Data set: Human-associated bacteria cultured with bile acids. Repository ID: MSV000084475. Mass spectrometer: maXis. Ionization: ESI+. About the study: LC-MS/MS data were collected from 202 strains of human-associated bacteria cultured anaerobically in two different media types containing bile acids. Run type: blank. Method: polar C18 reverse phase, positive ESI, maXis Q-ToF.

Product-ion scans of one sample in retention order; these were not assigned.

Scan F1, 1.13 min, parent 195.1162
135.044 100
107.049 42
136.048 21
156.959 10
162.901 10
188.922 10
165.059 9
101.952 9
174.987 9
107.083 9
169.132 8
122.951 8
125.960 8
170.909 8
170.948 8
82.957 8
154.943 8
179.141 7
118.922 7
162.986 7
79.054 6
136.933 6
169.938 6
92.903 6
161.964 6

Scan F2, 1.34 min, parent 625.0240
622.029 100
623.032 18
540.005 14
477.988 4
558.016 4
393.971 3

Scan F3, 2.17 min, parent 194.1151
135.044 100
107.049 82
194.118 20
154.946 17
108.050 15
152.903 13
187.940 12
135.087 11
100.024 10
108.911 9
188.916 9
79.056 9
168.916 9
136.048 8
105.065 8
136.929 8
124.112 7
156.960 7
168.846 7
190.955 7
101.961 7
81.072 6
118.920 6
149.019 6
170.910 5
124.958 5
169.947 5
132.925 5

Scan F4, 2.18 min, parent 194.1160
135.043 100
107.049 47
136.049 12
90.902 8
108.051 8
150.015 6
116.914 6
98.063 6
187.947 5
83.933 5
170.956 5
135.010 5
101.024 5
132.003 5
141.949 5
168.976 4
100.074 4
127.883 4
150.971 4
172.952 4
188.923 4
98.987 4
160.926 4
130.063 4
136.896 4
153.039 4
194.113 4

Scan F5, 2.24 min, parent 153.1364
153.138 100
111.091 11
96.081 9
118.918 9
81.071 9
84.959 8
79.057 7
133.990 7
95.050 7
126.056 7
136.933 7
89.039 4

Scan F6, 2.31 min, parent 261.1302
261.132 100
174.969 15
238.091 14
81.049 13
203.862 12
232.929 12
116.983 12
134.062 12
136.996 12
99.081 11
195.917 11
129.025 11
245.178 11
205.143 11
159.052 10
84.043 10
118.922 10
108.074 9
138.023 9
177.988 9
195.077 9
233.122 9
93.044 9
130.049 9
173.051 8
198.005 8
148.063 8
184.837 8

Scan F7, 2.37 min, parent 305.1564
305.156 100
239.986 15
303.146 14
208.898 11
232.965 11
235.877 11
286.106 11
278.044 10
190.959 9
236.990 9
128.992 9
195.100 9
93.070 9
132.933 8
220.886 8
200.857 8
227.882 8
229.892 8
215.978 7
161.873 7
158.013 6
125.095 6
256.831 6
222.864 6
122.024 5
244.879 5
273.024 5
102.054 5

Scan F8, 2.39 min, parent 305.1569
305.157 100
210.979 19
263.906 13
229.158 12
84.959 11
152.055 11
179.103 10
244.920 10
190.958 10
266.897 9
198.963 9
200.925 9
171.991 9
259.014 9
170.964 9
85.048 9
213.006 9
225.003 8
143.866 8
215.984 8
93.044 8
213.871 8
115.004 8
129.960 8
253.819 8
219.872 7
161.937 7
138.037 6

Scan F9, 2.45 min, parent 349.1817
349.182 100
97.054 12
80.048 11
159.077 11
276.994 10
90.902 10
136.059 10
196.918 10
263.952 10
286.872 10
255.171 10
288.895 10
177.066 9
305.862 9
286.982 9
270.864 9
110.070 8
175.119 8
251.957 8
347.139 8
162.973 8
178.093 8
223.011 8
297.992 8
126.984 7
264.970 7
307.960 7
269.988 7

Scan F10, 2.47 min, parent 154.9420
153.137 100
118.922 18
125.107 17
138.107 11
140.954 9
126.945 9
151.982 8
106.991 7
87.946 7
115.965 6
79.056 6
152.925 6
102.951 5
90.946 5
152.062 4

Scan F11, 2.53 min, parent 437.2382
437.236 100
212.975 14
93.070 13
243.042 13
112.089 12
97.971 12
402.239 11
129.100 11
293.848 11
233.053 11
237.096 11
307.159 10
395.180 10
142.068 10
371.952 10
179.038 10
317.023 10
164.924 9
258.108 9
84.957 9
175.076 9
393.982 9
158.040 9
221.961 9
231.034 9
289.937 9
310.952 9
326.802 9

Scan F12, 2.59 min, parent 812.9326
284.125 100
642.342 46
246.147 45
496.283 43
690.361 40
86.098 36
644.007 29
812.929 28
492.252 26
492.767 25
545.148 24
739.895 24
622.025 24
155.081 23
732.966 23
397.208 20
331.248 19
594.883 18
317.866 17
483.243 17
585.289 17
455.928 16
717.692 16
754.891 16
192.025 16
256.132 16
576.809 16
756.886 16

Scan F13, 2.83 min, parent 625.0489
622.029 100
623.031 17
540.007 14
558.015 5
477.989 5
393.971 3

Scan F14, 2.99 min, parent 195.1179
135.044 100
107.049 46
108.054 10
136.045 6
121.052 6
170.938 5
184.937 5
90.948 5
79.054 4
133.084 4
154.955 4
156.961 4
141.968 4
127.051 3
155.972 3
116.961 3
172.952 3

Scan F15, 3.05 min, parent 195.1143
135.043 100
107.047 75
154.942 12
125.058 11
80.053 10
184.931 10
100.075 9
156.960 8
91.055 8
134.943 8
108.053 8
137.012 8
107.960 7
128.950 7
151.105 7
165.898 7
86.950 7
138.947 7
188.958 7
124.070 6
188.919 6
193.157 6
170.915 6
84.962 6
100.929 5
78.998 5
186.931 5
154.964 4

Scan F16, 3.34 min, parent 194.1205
135.044 100
107.050 59
136.046 15
194.117 10
136.929 8
105.067 7
150.982 7
125.989 6
96.052 6
84.959 6
123.963 6
133.063 6
158.029 6
109.929 6
98.059 5
169.075 5
90.906 5
120.958 5
98.983 5
119.950 4
96.938 4
118.917 4
173.046 4
132.001 4
171.948 4
184.954 4
165.902 4
180.911 4

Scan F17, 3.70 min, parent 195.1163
135.044 100
107.048 39
120.045 11
136.051 10
171.914 9
188.928 9
178.959 9
147.034 8
110.040 8
155.038 8
118.943 7
165.906 7
139.937 7
156.924 7
162.893 7
152.021 7
174.985 7
98.984 7
135.005 6
163.040 6
80.946 6
90.045 6
131.919 6
149.009 6
108.052 6
149.111 5
174.879 5

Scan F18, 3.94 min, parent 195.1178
135.044 100
107.048 24
108.052 21
136.047 20
188.925 17
144.960 12
81.068 11
106.983 11
126.954 11
134.888 10
105.033 10
85.946 9
129.022 9
154.946 8
170.957 8
125.015 8
183.913 7
107.002 6
174.983 6
77.038 5

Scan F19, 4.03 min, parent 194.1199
135.044 100
107.048 40
194.118 14
105.069 8
136.095 8
178.923 7
188.927 7
117.030 6
137.145 6
119.092 6
167.973 6
85.946 5
192.112 5
180.909 5
166.092 5
91.053 4
125.941 4
149.910 4

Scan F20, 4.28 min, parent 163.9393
84.960 100
116.972 18
119.048 13
137.054 13
125.984 12
135.041 11
126.967 10
105.004 10
154.943 8
115.037 8

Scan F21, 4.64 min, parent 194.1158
135.044 100
194.117 30
107.049 21
154.939 20
136.052 11
109.902 9
83.928 9
181.018 9
126.977 8
161.957 8
185.006 8
108.912 7
132.966 7
136.081 7
150.933 7
100.990 6
149.116 6
116.003 6
127.939 6
183.915 5
107.928 5
151.938 5
130.998 4
149.098 4
171.939 4

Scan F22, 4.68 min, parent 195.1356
135.044 100
107.050 29
136.048 10
84.960 10
149.136 9
98.059 8
136.928 7
145.901 7
143.084 6
109.103 6
169.077 6
106.074 6
178.111 5
122.969 5
116.932 5
174.975 5
152.945 4
151.092 4
163.111 4
152.105 4
98.976 3

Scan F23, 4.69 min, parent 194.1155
135.043 100
107.049 36
134.894 10
137.090 8
194.115 8
170.915 8
83.929 7
76.930 6
84.938 6
141.027 6
100.992 5
177.076 5
130.888 5
123.078 5
192.180 5
81.070 5
85.945 4
108.914 4
114.949 4
136.929 4
155.068 4
97.967 4
154.943 4
165.071 4
175.048 4
147.956 3
185.920 3
136.053 3

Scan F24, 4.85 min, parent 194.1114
135.044 100
107.050 21
84.962 16
105.068 11
108.050 10
192.114 8
107.089 8
88.931 8
188.976 7
133.930 7
144.979 7
187.966 6
168.922 6
179.923 5
186.033 5
194.113 5
136.042 5
81.069 5
127.962 4
77.038 4
138.056 4
169.921 4
160.914 4
188.924 3

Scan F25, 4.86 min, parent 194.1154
107.049 100
135.043 97
136.045 23
175.921 8
88.999 8
154.936 7
170.913 7
151.084 6
108.912 6
126.925 6
116.938 5
168.929 5

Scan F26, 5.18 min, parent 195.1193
135.045 100
107.049 61
186.938 13
136.047 11
169.000 11
188.925 8
155.979 7
75.946 7
135.004 7
85.947 7
178.905 7
91.054 6
171.956 6
167.915 6
79.052 5
84.938 5
134.073 5
180.908 5
124.109 5
161.013 5
170.947 4

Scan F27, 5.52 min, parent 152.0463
113.970 100
120.985 72
116.058 65
96.082 58
116.964 58
90.950 55
118.918 55
108.081 52
138.114 44
104.049 34

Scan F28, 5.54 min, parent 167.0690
84.960 100
95.048 16
124.087 16
121.031 11
120.087 9
123.041 8
124.008 8
128.949 8
140.005 8
86.961 7
78.046 7
150.929 7
96.936 7
116.970 7
167.069 6
81.035 6
102.968 6
150.913 5
95.065 5

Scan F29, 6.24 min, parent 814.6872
264.269 100
265.274 29
283.279 25
604.602 24
634.614 21
635.616 20
618.620 16
116.919 16
643.991 15
455.794 15
85.103 14
654.136 14
523.791 13
528.824 12
254.889 12
461.120 11
282.280 11
421.209 11
593.957 11
769.009 11
471.019 10
538.044 10
572.579 10
186.911 10
424.855 10
616.629 10
190.992 9
233.074 9

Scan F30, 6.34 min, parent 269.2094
186.222 100
90.975 37
149.109 31
110.039 30
115.968 29
120.081 29
180.086 28
149.938 27
214.916 26
240.152 26
160.961 23
200.140 23
202.891 22
195.093 21
165.076 19
154.941 17
156.891 16
252.039 14

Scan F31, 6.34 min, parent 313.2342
313.235 100
155.146 43
225.042 34
128.106 33
158.996 33
97.068 32
230.175 32
123.078 30
184.833 29
220.881 28
218.869 27
249.150 27
168.869 26
88.077 25
209.100 25
217.129 25
101.952 24
99.080 23
308.129 23
203.860 22
255.077 22
279.254 22
171.912 18
287.846 18
179.977 17
311.214 15

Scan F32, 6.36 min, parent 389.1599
247.046 100
323.076 60
229.034 46
287.058 31
305.063 28
91.055 18
171.015 11
84.961 11
317.139 10
211.023 9
248.056 9
304.967 8
149.023 6
184.892 6
211.056 6
315.008 6
211.850 6
241.021 6
386.306 5
163.147 5
204.916 5
327.180 5
290.049 5
382.358 5
312.097 4
387.194 4
288.061 4
212.219 4

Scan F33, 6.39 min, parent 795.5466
795.545 100
264.268 56
585.770 19
610.027 13
482.958 13
204.095 12
357.358 12
429.153 12
397.200 11
166.991 11
402.096 11
725.509 11
287.158 11
177.093 10
793.505 10
115.966 10
281.103 10
618.977 10
788.156 9
600.617 8
153.052 8
619.226 8
450.362 8
695.831 8
763.520 8
604.246 7
658.974 7
489.180 7

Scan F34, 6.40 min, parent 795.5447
795.546 100
264.270 11
282.273 11
286.835 9
252.273 8
204.086 7
283.118 7
114.093 7
275.159 7
158.972 6
612.561 6
220.044 6
617.625 5
197.950 5
681.172 5
669.491 5
216.917 5
464.981 5
766.994 5
146.913 5
648.919 5
174.953 4
339.173 4
673.331 4
511.992 4
533.996 4
617.971 4
790.899 4

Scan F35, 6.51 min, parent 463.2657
463.263 100
359.214 21
171.058 13
315.794 8
217.049 8
233.793 8
149.043 7
184.073 7
262.041 7
461.306 6
97.099 6
207.029 6
455.385 6
247.258 6
173.013 5
282.073 5
387.314 5
316.198 5
460.328 5
352.762 5
328.194 4

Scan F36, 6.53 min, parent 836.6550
836.661 100
184.075 16
520.964 14
642.605 13
305.978 13
571.331 13
310.927 11
360.037 11
508.719 10
768.932 10
466.865 10
687.992 10
706.124 10
706.367 10
277.212 9
332.285 9
342.758 9
144.068 9
185.075 9
542.802 9
672.129 9
752.461 9
775.016 9
817.259 9
99.058 8
204.090 8
236.984 8
507.670 8

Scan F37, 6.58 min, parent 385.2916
385.294 100
225.044 29
281.048 7
184.888 7
184.075 6
299.060 5
207.029 5
121.105 4
167.052 4
227.024 4
266.208 4
178.957 4
121.025 3
149.987 3
150.065 3
105.071 3
263.031 3
122.100 3
171.988 3
213.039 3
207.070 3
266.991 3
133.934 2
198.059 2
207.885 2
235.894 2
243.029 2
82.944 2

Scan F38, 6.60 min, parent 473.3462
473.340 100
215.109 11
360.016 10
370.798 10
181.024 9
263.100 9
457.218 8
471.367 8
189.012 8
115.965 8
171.060 8
184.883 8
412.392 8
313.230 8
471.334 8
416.308 7
470.328 7
407.832 7
122.934 6
187.965 6
267.119 5
302.046 5
347.144 5
424.274 5

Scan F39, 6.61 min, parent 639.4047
639.410 100
602.352 5
186.919 5
173.147 4
117.990 4
264.268 4
292.861 4
147.991 4
180.990 4
270.923 4
260.965 4
209.062 3
312.165 3
337.180 3
302.938 3
305.014 3
210.081 3
90.975 3
346.772 3
574.327 3
637.127 3
283.277 3
425.139 3
336.934 3
101.052 3
199.070 3
313.250 3
361.237 3

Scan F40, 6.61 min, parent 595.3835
595.383 100
570.079 7
246.111 6
353.189 6
427.315 6
283.265 5
593.289 5
97.066 5
279.997 5
418.694 5
511.258 5
404.864 5
255.228 4
309.143 4
431.764 4
252.878 4
337.156 4
319.216 4
330.741 4
410.122 4
155.067 4
171.033 4
426.811 4
331.254 4
427.921 4
560.135 4
528.677 4
193.201 3

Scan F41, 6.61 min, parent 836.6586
836.655 100
264.269 8
754.867 7
316.184 6
222.977 6
450.987 5
140.069 5
359.267 5
507.114 5
246.246 5
343.226 5
357.280 4
834.594 4
133.086 4
284.823 4
459.353 4
810.966 4
310.922 4
391.897 4
644.649 4
252.268 4
453.244 4
119.952 4
305.988 4
489.747 4
326.118 4
600.970 4
446.704 4

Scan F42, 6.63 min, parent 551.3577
551.357 100
316.278 9
264.272 9
187.008 6
335.179 6
431.381 6
465.229 6
121.104 6
342.772 6
393.310 5
453.252 5
434.196 5
128.055 5
268.913 5
465.143 5
282.278 5
390.220 5
184.890 5
361.232 5
549.243 4
128.955 4
293.248 4
549.384 4
352.954 4
375.197 4
395.745 4
444.099 4
531.119 4

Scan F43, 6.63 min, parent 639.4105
639.411 100
637.104 19
387.178 9
516.935 9
309.122 8
249.159 8
305.252 8
115.058 8
622.690 7
175.113 7
437.202 7
193.096 7
303.888 7
326.907 7
552.950 7
253.805 7
326.213 6
405.015 6
477.364 6
362.268 6
411.255 6
415.281 6
635.428 6
294.863 5
339.010 5
423.019 5
464.730 5
300.126 5

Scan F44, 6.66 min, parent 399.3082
399.306 100
259.172 10
211.033 8
301.108 8
128.063 7
197.023 7
385.229 7
229.094 6
239.952 6
117.952 6
345.873 6
164.077 6
184.862 6
229.951 6
84.082 5
101.044 5
285.202 5
301.153 5
261.074 5
182.033 4
316.755 4
375.722 3

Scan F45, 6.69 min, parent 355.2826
355.282 100
184.075 5
133.067 5
115.963 4
96.079 4
201.157 4
300.007 3
197.068 3
91.022 3
177.004 3
149.132 3
199.005 3
95.079 3
113.040 3
179.919 2
279.243 2
78.985 2
147.084 2
258.156 2
125.128 2
258.864 2
148.085 2
119.083 2
293.018 2

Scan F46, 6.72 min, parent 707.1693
184.073 100
707.172 23
185.077 8

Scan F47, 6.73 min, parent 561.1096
561.110 100
559.124 11
184.895 11
301.076 10
306.878 10
276.204 9
300.135 9
545.460 8
226.951 8
480.009 8
229.090 8
262.865 8
115.961 7
337.076 7
402.219 7
175.021 7
296.954 7
301.005 7
221.151 6
227.200 6
284.811 6
474.205 6
514.135 6
302.126 6
244.841 5
297.128 5
374.335 5
559.518 5

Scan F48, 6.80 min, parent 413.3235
413.322 100
294.085 10
184.886 10
117.063 9
197.075 9
160.006 9
268.801 9
90.975 8
104.995 8
119.085 8
132.984 8
252.974 7
160.989 7
175.056 7
411.269 7
350.339 7
80.950 6
343.121 6
345.168 5
161.089 5
191.027 5
142.076 4
162.090 4
189.005 4
325.795 4

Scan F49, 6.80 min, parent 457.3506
457.348 100
212.202 12
231.085 11
375.294 7
98.106 6
252.876 6
321.208 6
421.271 6
185.888 6
212.239 6
398.184 6
184.889 5
355.283 5
165.016 5
255.149 5
429.702 5
175.109 5
164.993 5
235.115 4
279.174 4
266.003 4
293.187 4
455.255 4
230.858 4
357.215 4
291.792 4
139.876 3

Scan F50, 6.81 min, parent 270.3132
270.315 100
186.221 31
184.206 10
187.223 5
102.126 4
137.998 4
164.083 3
147.111 3
118.956 3
159.122 3
241.101 3
203.007 3
215.161 3
256.258 3
208.011 2
115.129 1

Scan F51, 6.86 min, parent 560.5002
560.507 100
90.978 12
262.253 9
282.296 9
310.322 8
227.115 8
522.999 7
97.103 7
544.390 7
441.821 6
541.332 6
185.881 6
336.171 6
430.046 6
455.211 6
304.186 6
523.186 6
191.061 6
82.946 6
447.242 6
538.825 6
80.947 5
186.123 5
331.867 5
443.149 5
536.188 5
230.090 5
283.261 5
